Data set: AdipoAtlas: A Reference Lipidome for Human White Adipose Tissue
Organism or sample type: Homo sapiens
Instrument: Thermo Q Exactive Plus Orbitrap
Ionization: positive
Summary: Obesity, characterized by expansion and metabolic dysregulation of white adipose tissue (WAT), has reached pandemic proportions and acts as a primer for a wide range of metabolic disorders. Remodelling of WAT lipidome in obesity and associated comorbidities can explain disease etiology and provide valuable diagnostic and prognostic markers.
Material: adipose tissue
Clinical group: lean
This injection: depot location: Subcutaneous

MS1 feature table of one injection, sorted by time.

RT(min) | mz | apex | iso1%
0.50 | 232.156 | 4.2e6 | -
0.50 | 162.103 | 4.1e6 | -
0.50 | 305.197 | 4.1e6 | -
0.50 | 170.190 | 4.1e6 | -
0.50 | 276.182 | 4.1e6 | -
0.50 | 304.213 | 4.1e6 | -
0.50 | 288.182 | 4.0e6 | -
0.50 | 302.198 | 4.0e6 | -
0.50 | 292.202 | 4.0e6 | -
0.50 | 183.124 | 3.9e6 | -
0.50 | 131.118 | 3.9e6 | -
0.50 | 290.197 | 3.9e6 | -
0.50 | 144.102 | 3.7e6 | -
0.50 | 170.118 | 3.6e6 | -
0.50 | 291.181 | 3.6e6 | -
0.50 | 218.140 | 3.6e6 | -
0.50 | 189.113 | 3.6e6 | -
0.50 | 140.082 | 3.6e6 | -
0.50 | 279.218 | 3.6e6 | -
0.50 | 181.145 | 3.6e6 | -
0.50 | 246.171 | 3.4e6 | -
0.50 | 282.218 | 3.4e6 | -
0.50 | 262.166 | 3.4e6 | -
0.50 | 321.229 | 3.4e6 | -
0.50 | 316.213 | 3.3e6 | -
0.50 | 204.124 | 3.3e6 | -
0.50 | 253.227 | 3.3e6 | -
0.50 | 206.140 | 3.2e6 | -
0.50 | 318.229 | 3.2e6 | -
0.50 | 101.071 | 3.1e6 | -
0.50 | 333.228 | 3.1e6 | -
0.50 | 110.072 | 3.1e6 | -
0.50 | 278.198 | 3.0e6 | -
0.50 | 248.151 | 3.0e6 | -
0.50 | 253.166 | 3.0e6 | -
0.50 | 250.166 | 3.0e6 | -
0.50 | 276.207 | 2.9e6 | -
0.50 | 228.196 | 2.9e6 | -
0.50 | 292.213 | 2.8e6 | -
0.50 | 212.165 | 2.8e6 | -
0.50 | 258.171 | 2.8e6 | -
0.50 | 248.212 | 2.8e6 | -
0.50 | 175.098 | 2.8e6 | -
0.50 | 308.233 | 2.7e6 | -
0.50 | 259.155 | 2.7e6 | -
0.50 | 112.112 | 2.7e6 | -
0.50 | 230.140 | 2.6e6 | -
0.50 | 274.203 | 2.6e6 | -
0.50 | 260.151 | 2.6e6 | -
0.50 | 145.134 | 2.6e6 | -
0.50 | 309.228 | 2.6e6 | -
0.50 | 280.238 | 2.6e6 | -
0.50 | 223.217 | 2.5e6 | -
0.50 | 138.091 | 2.5e6 | -
0.50 | 320.208 | 2.5e6 | -
0.50 | 294.254 | 2.4e6 | -
0.50 | 209.176 | 2.4e6 | -
0.50 | 330.229 | 2.4e6 | -
0.50 | 322.249 | 2.4e6 | -
0.50 | 332.208 | 2.4e6 | -
0.50 | 200.139 | 2.4e6 | -
0.50 | 126.128 | 2.3e6 | -
0.50 | 244.156 | 2.3e6 | -
0.50 | 287.187 | 2.3e6 | -
0.50 | 334.224 | 2.3e6 | -
0.50 | 216.124 | 2.3e6 | -
0.50 | 346.224 | 2.2e6 | -
0.50 | 236.151 | 2.2e6 | -
0.50 | 301.202 | 2.2e6 | -
0.50 | 174.149 | 2.1e6 | -
0.50 | 160.133 | 2.1e6 | -
0.50 | 180.138 | 2.1e6 | -
0.50 | 156.102 | 2.1e6 | -
0.50 | 103.087 | 2.1e6 | -
0.50 | 300.182 | 2.1e6 | -
0.50 | 130.086 | 2.1e6 | -
0.50 | 196.170 | 2.1e6 | -
0.50 | 169.108 | 2.0e6 | -
0.50 | 317.234 | 2.0e6 | -
0.50 | 146.118 | 2.0e6 | -
0.50 | 332.244 | 2.0e6 | -
0.50 | 190.109 | 1.9e6 | -
0.50 | 234.135 | 1.9e6 | -
0.50 | 262.203 | 1.8e6 | -
0.50 | 117.103 | 1.8e6 | -
0.50 | 239.150 | 1.7e6 | -
0.50 | 122.097 | 1.7e6 | -
0.50 | 276.218 | 1.6e6 | -
0.50 | 286.203 | 1.5e6 | -
0.50 | 197.148 | 1.5e6 | -
0.50 | 246.197 | 1.5e6 | -
0.51 | 170.092 | 1.2e6 | -
0.51 | 118.123 | 5.9e5 | -
0.51 | 182.985 | 5.5e5 | -
0.53 | 159.030 | 6.2e5 | -
0.53 | 145.986 | 5.4e5 | -
0.54 | 210.058 | 1.4e6 | -
0.56 | 214.095 | 8.3e5 | -
0.57 | 101.080 | 5.8e5 | -
0.67 | 149.023 | 5.7e5 | -
